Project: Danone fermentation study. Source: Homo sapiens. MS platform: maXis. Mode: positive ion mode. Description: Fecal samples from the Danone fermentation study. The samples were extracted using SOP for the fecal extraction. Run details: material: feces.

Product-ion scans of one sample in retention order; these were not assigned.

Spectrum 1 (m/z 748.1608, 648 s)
746.656:0.10 745.506:0.08 745.171:0.17 744.838:0.47 744.500:0.31 744.172:0.09 726.829:0.13 726.505:0.15 726.172:0.49 726.121:0.11 726.029:0.06 725.832:1.00 725.500:0.58 724.799:0.17 701.475:0.07 677.594:0.07 676.581:0.19 643.444:0.07

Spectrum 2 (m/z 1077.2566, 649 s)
1077.253:1.00 1075.727:0.28 1075.274:0.07 1074.784:0.10 1074.655:0.03 1074.261:0.08 1073.748:0.04 1073.235:0.04 1027.695:0.02 855.644:0.02 795.535:0.02 737.503:0.02 679.457:0.03 564.380:0.02 371.255:0.02 233.188:0.02 226.953:0.02 117.091:0.03

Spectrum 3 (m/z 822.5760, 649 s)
822.570:1.00 821.056:0.07 820.916:0.18 820.565:0.17 820.237:0.06 819.910:0.08 803.240:0.07 802.880:0.04 795.537:0.04 725.861:0.04 725.828:0.05 583.401:0.06 525.338:0.04 484.338:0.04 467.309:0.04 447.294:0.04 99.082:0.05 87.043:0.09

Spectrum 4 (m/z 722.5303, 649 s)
719.499:0.54 685.436:1.00 679.456:0.88 621.420:0.70 563.383:0.62 554.368:0.56 505.334:0.81 496.327:0.67 467.308:0.60 447.291:0.70 438.288:0.65 389.248:0.55 344.905:0.66 305.871:0.92 186.124:0.67 175.132:0.66 117.091:0.68 87.044:0.59

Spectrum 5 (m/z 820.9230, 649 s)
819.264:0.63 803.548:0.73 795.555:0.65 737.494:0.94 725.501:0.68 683.516:0.59 679.465:0.94 670.961:0.57 641.424:0.59 621.441:0.59 583.413:0.59 496.333:0.79 438.282:0.71 206.143:0.59 175.132:0.61 117.092:1.00 87.045:0.67 81.032:0.72

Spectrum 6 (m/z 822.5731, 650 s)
822.569:1.00 821.051:0.10 820.912:0.33 820.574:0.24 820.234:0.12 819.914:0.07 819.591:0.07 819.491:0.04 803.570:0.04 803.219:0.08 802.894:0.06 795.549:0.04 615.588:0.05 438.292:0.04 351.725:0.04 244.167:0.04 186.126:0.04 117.089:0.04

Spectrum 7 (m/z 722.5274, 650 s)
685.445:0.60 680.470:0.52 679.458:0.71 621.421:0.61 554.380:0.61 525.354:0.49 505.332:0.55 467.808:0.56 467.306:0.80 447.292:1.00 438.289:0.65 409.269:0.47 389.252:0.93 267.177:0.56 175.134:0.56 117.090:0.83 99.080:0.55 87.044:0.93

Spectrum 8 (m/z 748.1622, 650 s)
745.841:0.12 745.524:0.20 745.452:0.09 745.176:0.26 744.840:0.40 744.494:0.36 744.149:0.13 727.165:0.10 726.828:0.14 726.505:0.45 726.169:0.76 725.841:1.00 725.501:0.77 725.158:0.12 677.599:0.13 676.588:0.16 615.577:0.12 226.951:0.11

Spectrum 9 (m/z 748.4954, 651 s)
746.655:0.08 745.860:0.09 745.518:0.21 745.178:0.32 744.832:0.25 744.483:0.08 744.174:0.08 730.146:0.07 727.228:0.07 726.833:0.25 726.495:0.47 726.169:0.64 725.837:1.00 725.498:0.81 725.148:0.13 677.587:0.10 615.594:0.07 309.281:0.07

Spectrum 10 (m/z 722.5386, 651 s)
685.437:0.85 679.462:0.85 621.417:0.63 563.373:0.63 525.849:0.60 505.332:0.86 496.836:0.77 496.330:0.61 467.307:1.00 447.293:0.71 438.292:0.89 409.269:0.83 305.872:0.60 244.165:0.78 175.134:0.76 157.123:0.61 117.092:0.93 99.081:0.90

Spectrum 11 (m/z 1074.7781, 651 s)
1074.772:1.00 1073.266:0.18 1072.784:0.21 1071.773:0.18 911.612:0.14 853.594:0.42 796.565:0.27 775.147:0.16 737.510:0.17 725.525:0.21 679.468:0.27 563.382:0.34 561.357:0.15 487.324:0.23 360.249:0.23 233.173:0.22 175.134:0.17 99.082:0.36

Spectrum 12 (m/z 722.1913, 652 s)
679.464:0.94 621.413:0.95 563.376:0.73 525.354:0.59 505.333:0.66 467.806:0.80 467.307:0.62 447.294:1.00 438.788:0.60 438.290:0.82 409.264:0.99 389.250:0.64 380.247:0.55 331.218:0.65 305.874:0.67 267.181:0.69 117.090:0.72 99.080:0.82

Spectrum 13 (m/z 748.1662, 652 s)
745.507:0.12 745.353:0.05 745.216:0.07 745.167:0.33 745.118:0.05 744.834:0.45 744.500:0.54 744.166:0.24 727.170:0.05 726.843:0.07 726.497:0.22 726.167:0.67 725.906:0.07 725.832:1.00 725.494:0.52 724.827:0.07 724.744:0.05 615.583:0.08

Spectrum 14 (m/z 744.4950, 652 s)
744.499:0.92 742.849:0.32 742.523:0.23 741.493:0.15 741.198:0.10 740.849:0.13 726.838:0.14 726.494:0.16 726.165:0.65 725.830:1.00 725.498:0.56 725.311:0.13 676.582:0.10 200.123:0.11 157.123:0.21 145.082:0.12 101.093:0.11 87.043:0.23

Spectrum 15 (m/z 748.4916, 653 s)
748.492:0.05 746.784:0.06 746.561:0.06 746.507:0.06 745.851:0.07 745.495:0.11 745.147:0.11 744.831:0.47 744.489:0.29 729.318:0.05 726.843:0.13 726.509:0.26 726.167:0.50 725.833:1.00 725.496:0.71 725.422:0.07 615.572:0.12 337.105:0.08

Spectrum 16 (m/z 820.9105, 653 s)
820.913:1.00 818.926:0.33 817.067:0.28 802.893:0.33 795.558:0.44 737.504:0.42 679.473:0.32 615.576:0.52 613.418:0.39 602.040:0.28 584.396:0.29 525.342:0.31 505.341:0.46 363.919:0.30 233.176:0.28 101.098:0.30 99.081:0.40 87.043:0.44

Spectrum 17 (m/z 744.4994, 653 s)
744.503:1.00 742.950:0.06 742.851:0.33 742.513:0.23 742.452:0.07 741.494:0.08 741.450:0.10 740.854:0.07 740.795:0.07 735.505:0.07 726.832:0.07 726.511:0.21 726.159:0.28 726.094:0.07 725.833:0.94 725.494:0.68 117.091:0.10 87.043:0.17

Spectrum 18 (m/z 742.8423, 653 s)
742.842:1.00 741.184:0.51 740.862:0.29 740.181:0.34 739.253:0.20 729.872:0.21 725.837:0.93 725.495:0.79 694.137:0.22 503.304:0.25 429.255:0.21 365.137:0.33 345.733:0.29 309.280:0.25 118.095:0.19 99.078:0.20 87.044:0.47 81.030:0.19

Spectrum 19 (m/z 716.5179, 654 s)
563.376:0.37 554.871:0.38 505.333:0.44 497.344:0.41 496.335:0.63 467.810:0.58 467.309:0.47 438.787:0.50 438.286:0.50 409.273:0.71 351.223:0.41 306.207:0.43 305.870:0.36 267.180:0.53 215.145:0.40 157.121:0.46 117.089:1.00 99.081:0.67

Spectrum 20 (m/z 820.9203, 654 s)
820.911:1.00 819.273:0.42 818.033:0.25 815.582:0.25 795.539:0.27 726.160:0.31 725.830:0.47 725.496:0.29 679.459:0.40 615.586:0.30 525.359:0.24 496.331:0.31 467.319:0.45 409.269:0.28 267.173:0.24 175.131:0.43 157.102:0.41 87.045:0.35

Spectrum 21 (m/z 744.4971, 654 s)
744.497:1.00 742.846:0.22 742.511:0.10 741.855:0.04 741.490:0.05 741.187:0.05 726.503:0.12 726.159:0.28 725.832:0.67 725.496:0.56 724.808:0.04 609.469:0.05 524.328:0.04 481.797:0.05 229.138:0.07 203.129:0.04 117.091:0.05 87.043:0.18

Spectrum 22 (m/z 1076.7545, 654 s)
1076.750:1.00 1074.770:0.11 1074.635:0.03 1074.273:0.10 1074.219:0.02 1073.769:0.02 969.670:0.03 911.618:0.02 853.575:0.03 795.541:0.06 737.490:0.02 679.458:0.04 622.433:0.02 621.418:0.02 563.375:0.02 505.334:0.03 117.090:0.02 99.080:0.02

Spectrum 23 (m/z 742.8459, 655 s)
742.844:0.56 741.176:0.28 740.854:0.20 740.600:0.21 740.477:0.23 740.146:0.20 739.606:0.18 739.501:0.25 725.834:0.95 725.497:1.00 644.456:0.15 411.939:0.16 389.240:0.16 324.859:0.17 295.850:0.25 226.951:0.15 99.080:0.18 87.043:0.39

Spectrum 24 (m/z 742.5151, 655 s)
742.514:1.00 740.850:0.40 739.512:0.19 739.292:0.28 735.662:0.18 726.185:0.18 725.836:0.58 725.497:0.68 615.575:0.24 609.476:0.21 591.381:0.17 324.877:0.17 229.142:0.21 226.950:0.21 203.124:0.23 200.124:0.32 87.042:0.69 81.033:0.17

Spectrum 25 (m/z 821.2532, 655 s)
821.245:1.00 819.594:0.47 817.069:0.42 803.551:0.45 757.513:0.42 726.160:0.48 725.497:0.45 621.429:0.71 612.424:0.45 563.378:0.45 554.877:0.53 554.374:0.42 496.832:0.45 371.243:0.38 305.873:0.48 186.125:0.58 175.132:0.42 117.089:0.54

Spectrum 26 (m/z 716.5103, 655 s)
679.455:0.51 525.852:0.44 525.347:0.49 505.331:0.64 496.329:1.00 467.308:0.50 447.291:0.83 438.787:0.43 438.289:0.52 389.252:0.58 380.243:0.44 331.216:0.46 305.871:0.49 267.176:0.49 244.167:0.40 233.176:0.74 175.130:0.65 117.091:0.58

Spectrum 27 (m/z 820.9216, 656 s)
820.917:1.00 819.240:0.16 818.945:0.22 817.548:0.19 816.575:0.18 795.546:0.18 737.519:0.19 583.394:0.33 563.362:0.25 554.871:0.33 496.838:0.16 467.797:0.19 467.311:0.17 447.283:0.24 389.258:0.17 380.249:0.19 351.229:0.16 186.127:0.18

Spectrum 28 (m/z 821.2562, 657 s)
821.249:1.00 819.260:0.27 818.933:0.27 817.854:0.19 795.556:0.38 737.503:0.39 725.507:0.23 679.477:0.22 563.369:0.24 554.880:0.20 525.850:0.20 496.816:0.19 467.308:0.20 438.286:0.35 389.262:0.30 306.202:0.22 117.089:0.28 87.043:0.22

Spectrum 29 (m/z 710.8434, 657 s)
708.592:0.31 707.581:0.58 707.479:0.19 389.260:0.14 367.140:0.25 366.136:0.37 365.136:1.00 343.227:0.10 279.212:0.12 273.198:0.13 215.154:0.21 195.152:0.20 175.130:0.20 157.124:0.26 137.108:0.15 115.077:0.12 108.086:0.25 87.042:0.14

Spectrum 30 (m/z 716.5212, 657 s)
679.454:0.43 563.372:0.54 554.377:0.46 505.334:0.50 496.328:0.75 467.309:1.00 447.289:0.54 438.792:0.41 438.290:0.99 389.251:0.57 380.246:0.44 313.204:0.47 247.833:0.62 233.175:0.65 186.122:0.61 175.132:0.41 117.092:0.74 99.080:0.55

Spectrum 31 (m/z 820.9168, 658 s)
820.924:1.00 819.265:0.28 818.583:0.26 817.067:0.28 796.551:0.27 771.519:0.26 738.530:0.22 737.493:0.38 703.524:0.23 679.472:0.23 670.955:0.25 670.469:0.22 554.371:0.25 438.290:0.48 389.256:0.37 117.090:0.34 101.096:0.49 99.081:0.26

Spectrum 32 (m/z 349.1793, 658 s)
347.198:0.83 347.106:0.76 284.781:0.50 282.988:0.74 253.034:0.45 222.974:0.48 214.254:0.50 80.945:1.00

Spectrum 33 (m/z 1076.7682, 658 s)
1076.754:1.00 1074.779:0.12 1074.269:0.09 1072.294:0.02 1069.358:0.02 1027.740:0.02 969.675:0.02 911.640:0.05 854.595:0.03 853.584:0.02 795.539:0.04 737.506:0.03 737.483:0.02 719.494:0.02 679.454:0.02 621.418:0.03 186.132:0.02 87.046:0.03

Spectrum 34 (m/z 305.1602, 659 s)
305.158:1.00 303.200:0.03 303.099:0.04 286.196:0.03 237.077:0.02 212.237:0.05 212.202:0.02 193.141:0.02 144.986:0.02 82.943:0.02

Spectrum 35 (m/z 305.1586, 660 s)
305.155:1.00 303.097:0.06 287.263:0.04 260.917:0.02 258.927:0.03 246.961:0.02 240.275:0.03 238.076:0.02 236.993:0.03 229.740:0.03 213.240:0.04 181.007:0.02 158.953:0.03 113.060:0.03

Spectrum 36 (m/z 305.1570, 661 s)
305.157:1.00 278.115:0.02 245.232:0.02 213.244:0.04 212.237:0.07 211.035:0.02 179.032:0.03 170.014:0.02 132.080:0.02 120.985:0.02 91.057:0.02

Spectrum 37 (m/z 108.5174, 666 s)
104.017:0.07 99.948:0.12 98.014:0.13 96.010:1.00 95.012:0.33 90.903:0.06 89.904:0.05 89.012:0.06 88.953:0.15 88.005:0.08 87.033:0.04 87.005:0.88 86.960:0.07 86.949:0.06 86.006:0.07 77.999:0.21

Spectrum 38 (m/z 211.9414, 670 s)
211.940:1.00 208.941:0.08 208.923:0.06 205.948:0.10 193.931:0.48 188.927:0.76 180.908:0.06 178.955:0.08 175.111:0.07 170.915:0.37 163.965:0.06 162.008:0.11 159.973:0.09 149.061:0.24 143.991:0.11 105.032:0.35 105.000:0.06 84.962:0.08

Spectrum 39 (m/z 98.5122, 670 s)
97.010:0.18 96.010:1.00 94.014:0.03 90.946:0.10 88.007:0.09 87.004:0.81 86.090:0.03 86.008:0.09 84.943:0.02 79.001:0.05 78.000:0.08 74.953:0.02 74.936:0.02

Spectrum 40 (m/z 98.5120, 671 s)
97.009:0.19 96.009:0.64 95.886:0.04 90.949:0.11 90.005:0.03 88.005:0.10 87.118:0.02 87.066:0.02 87.005:1.00 84.947:0.03 80.974:0.03 78.000:0.04 74.947:0.03

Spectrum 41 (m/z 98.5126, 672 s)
97.011:0.19 96.009:0.86 95.015:0.11 90.950:0.23 89.942:0.02 88.970:0.03 88.003:0.06 87.004:1.00 80.971:0.03 78.000:0.06

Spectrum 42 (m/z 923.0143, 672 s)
923.013:1.00 789.990:0.46 789.912:0.05 678.977:0.10 677.976:0.26 657.962:0.07 565.970:0.16 563.966:0.05 453.949:0.11 431.944:0.07 341.940:0.09 321.929:0.07 319.932:0.12 250.910:0.10 248.917:0.06 247.930:0.17 229.924:0.05 105.034:0.05

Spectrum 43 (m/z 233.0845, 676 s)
218.070:0.21 217.029:0.08 211.941:1.00 211.888:0.12 210.935:0.16 209.947:0.19 209.066:0.10 197.015:0.10 193.937:0.09 193.903:0.07 188.924:0.31 179.001:0.08 172.938:0.08 170.915:0.28 169.917:0.08 118.920:0.08 105.030:0.23 95.051:0.08

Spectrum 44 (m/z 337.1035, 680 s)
337.104:1.00 330.846:0.16 315.081:0.01 314.877:0.03 312.897:0.01 312.835:0.06 301.848:0.02 301.361:0.01 297.886:0.01 288.879:0.01 278.865:0.02 272.881:0.02 267.876:0.02 265.845:0.01 256.943:0.02 250.883:0.02 196.979:0.02 98.984:0.05

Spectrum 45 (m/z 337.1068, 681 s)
337.106:1.00 332.855:0.02 330.847:0.17 314.874:0.02 314.840:0.01 312.899:0.01 312.840:0.03 311.830:0.02 300.878:0.01 296.207:0.01 294.839:0.01 293.915:0.01 270.878:0.01 251.879:0.02 250.874:0.02 186.941:0.01 111.118:0.01 98.986:0.04

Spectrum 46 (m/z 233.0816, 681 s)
233.079:1.00 230.929:0.07 230.906:0.09 227.962:0.08 220.902:0.07 218.068:0.11 215.023:0.08 211.943:0.29 197.012:0.07 194.994:0.11 193.929:0.08 192.921:0.10 188.926:0.10 170.918:0.20 154.938:0.07 118.919:0.15 115.990:0.09 105.032:0.27

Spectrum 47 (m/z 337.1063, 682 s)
337.105:1.00 330.846:0.10 314.857:0.01 312.839:0.03 311.368:0.01 311.052:0.01 291.881:0.01 282.856:0.01 268.890:0.03 263.877:0.01 259.769:0.01 257.870:0.01 256.942:0.02 250.879:0.04 229.939:0.01 138.068:0.01 118.922:0.02 98.984:0.05

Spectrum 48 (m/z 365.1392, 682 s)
365.138:1.00 343.356:0.09 333.199:0.07 331.368:0.07 327.847:0.10 322.368:0.06 316.853:0.07 311.377:0.07 309.378:0.07 295.878:0.08 295.797:0.06 292.849:0.07 286.880:0.08 284.837:0.07 270.871:0.09 269.121:0.10 256.881:0.06 118.923:0.06

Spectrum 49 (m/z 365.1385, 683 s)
365.136:1.00 363.287:0.05 346.193:0.07 340.371:0.05 339.217:0.05 331.391:0.06 331.368:0.05 330.709:0.07 327.848:0.05 320.890:0.05 285.862:0.04 248.904:0.08 239.182:0.05 231.988:0.06 206.994:0.05 188.921:0.07 164.078:0.05 154.946:0.05

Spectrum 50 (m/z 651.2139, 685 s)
646.473:0.12 612.320:0.09 597.172:0.10 587.795:0.10 579.977:0.11 569.755:0.08 563.161:0.11 553.863:0.09 546.180:0.08 541.223:0.09 522.962:0.08 457.169:0.16 404.884:0.12 338.113:0.32 337.103:1.00 253.010:0.09 231.000:0.08 105.033:0.08

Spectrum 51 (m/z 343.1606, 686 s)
339.357:0.04 320.989:0.03 318.873:0.03 313.878:0.04 306.852:0.03 302.865:0.03 296.363:0.03 279.907:0.03 256.830:0.04 250.881:0.05 244.033:0.05 231.879:0.04 228.847:0.04 164.079:0.28 163.076:1.00 105.034:0.32 101.041:0.04 91.058:0.04

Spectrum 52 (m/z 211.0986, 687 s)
205.929:0.05 204.983:0.05 202.958:0.05 201.925:0.05 200.074:0.06 194.950:0.04 193.931:0.12 188.926:0.14 182.909:0.05 169.071:0.04 162.011:0.05 157.974:0.04 150.062:0.10 149.059:1.00 148.973:0.05 106.037:0.11 105.035:0.53 99.044:0.06

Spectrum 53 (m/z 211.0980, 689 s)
211.096:0.06 205.925:0.04 195.124:0.04 193.937:0.04 192.139:0.04 188.926:0.12 177.130:0.06 170.914:0.06 151.063:0.05 149.060:1.00 149.026:0.04 147.940:0.04 141.973:0.04 128.961:0.04 123.043:0.06 113.961:0.03 105.034:0.50 104.032:0.04

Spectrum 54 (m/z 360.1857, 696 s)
348.396:0.07 347.335:0.04 327.884:0.07 319.867:0.04 316.902:0.04 313.895:0.05 306.877:0.04 296.867:0.05 295.870:0.06 292.857:0.05 285.904:0.06 285.868:0.04 267.880:0.04 263.042:0.04 164.078:0.18 163.076:1.00 108.912:0.04 105.034:0.24

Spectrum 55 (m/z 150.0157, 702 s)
150.014:0.15 146.973:0.06 140.957:0.07 132.004:0.07 128.019:0.07 122.017:0.07 116.975:0.07 108.962:0.10 106.031:0.16 105.032:1.00 104.011:0.06

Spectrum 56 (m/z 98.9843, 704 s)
98.984:1.00 96.010:0.24 90.948:0.02 87.003:0.20 80.960:0.03 74.952:0.03

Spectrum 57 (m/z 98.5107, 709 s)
97.000:0.08 96.010:1.00 87.005:0.81 81.068:0.10 80.973:0.13 77.998:0.11

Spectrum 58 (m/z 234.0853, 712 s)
229.952:0.25 224.936:0.26 216.025:0.33 215.064:0.44 211.942:1.00 210.952:0.38 209.937:0.38 201.929:0.31 199.947:0.25 198.019:0.24 197.014:0.22 193.914:0.27 188.926:0.45 151.979:0.26 136.929:0.29 103.041:0.22 101.061:0.23 93.064:0.27

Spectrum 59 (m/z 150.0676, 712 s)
132.004:0.11 121.966:0.09 113.968:0.11 106.044:0.11 105.034:1.00 98.999:0.10 95.048:0.12 81.067:0.08

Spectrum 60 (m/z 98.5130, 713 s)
96.010:1.00 95.972:0.07 88.005:0.10 87.005:0.56 86.008:0.14 78.000:0.22

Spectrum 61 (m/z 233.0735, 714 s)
233.076:1.00 218.960:0.05 218.072:0.15 215.952:0.04 215.016:0.04 211.932:0.08 210.945:0.07 209.068:0.09 201.926:0.04 200.941:0.09 197.019:0.07 193.931:0.04 188.926:0.05 175.855:0.04 162.971:0.05 160.996:0.08 106.038:0.04 105.033:0.18

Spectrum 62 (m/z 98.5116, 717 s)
96.009:0.99 87.003:1.00 79.020:0.29

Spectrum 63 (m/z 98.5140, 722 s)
97.007:0.11 96.862:0.08 96.011:0.59 89.001:0.13 88.933:0.10 87.005:1.00 86.006:0.14 78.001:0.11

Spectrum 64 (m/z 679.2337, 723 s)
640.386:0.05 627.593:0.06 580.932:0.06 577.992:0.06 575.022:0.08 483.555:0.05 481.968:0.05 481.347:0.05 367.143:0.05 366.140:0.08 365.139:1.00 348.018:0.05 339.108:0.08 338.119:0.11 337.812:0.05 337.106:0.62 336.100:0.06 143.106:0.05

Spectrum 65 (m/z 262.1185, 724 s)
260.061:0.41 251.929:0.47 237.950:1.00 181.991:0.28 168.908:0.37 144.109:0.31 143.107:0.26 126.889:0.50 123.076:0.40 116.965:0.47

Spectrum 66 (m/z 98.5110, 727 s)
96.010:1.00 90.946:0.15 88.958:0.21 87.003:0.86

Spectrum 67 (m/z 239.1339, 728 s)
236.990:0.08 229.960:0.09 222.127:0.09 216.940:0.06 211.941:0.14 206.942:0.08 193.915:0.08 188.930:0.12 188.907:0.06 181.079:0.08 170.914:0.06 164.954:0.10 164.078:0.06 163.076:1.00 124.993:0.08 117.087:0.10 105.032:0.17 95.049:0.09

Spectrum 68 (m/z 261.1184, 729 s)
252.882:0.54 247.922:0.66 241.995:0.54 238.930:0.66 219.991:1.00 218.950:0.74 191.142:0.71 172.992:0.54 164.929:0.54 164.896:0.69 99.043:0.71

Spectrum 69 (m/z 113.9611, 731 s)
113.964:0.53 111.021:0.07 108.958:0.07 101.944:0.04 100.944:0.14 90.948:1.00

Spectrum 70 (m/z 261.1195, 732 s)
259.095:0.58 243.158:0.77 237.944:0.55 236.145:0.94 220.969:1.00 196.919:0.90

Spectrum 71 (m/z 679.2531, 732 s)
660.074:0.07 647.246:0.08 643.458:0.07 575.765:0.07 522.017:0.08 513.207:0.08 508.702:0.06 474.560:0.07 446.867:0.06 379.767:0.07 366.140:0.27 365.135:1.00 365.039:0.07 338.103:0.11 337.104:0.58 318.950:0.07 273.774:0.09 95.085:0.07

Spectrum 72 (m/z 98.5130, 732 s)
96.011:1.00 87.004:0.75

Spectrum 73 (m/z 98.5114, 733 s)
97.011:0.11 96.009:0.65 88.021:0.11 88.008:0.10 87.004:1.00 80.972:0.05 77.999:0.15

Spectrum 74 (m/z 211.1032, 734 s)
198.124:0.07 197.009:0.05 196.986:0.04 193.932:0.05 190.964:0.05 182.984:0.04 172.950:0.06 170.913:0.09 168.946:0.04 161.908:0.03 150.062:0.09 149.060:1.00 149.032:0.06 105.035:0.46 95.084:0.05 77.041:0.06
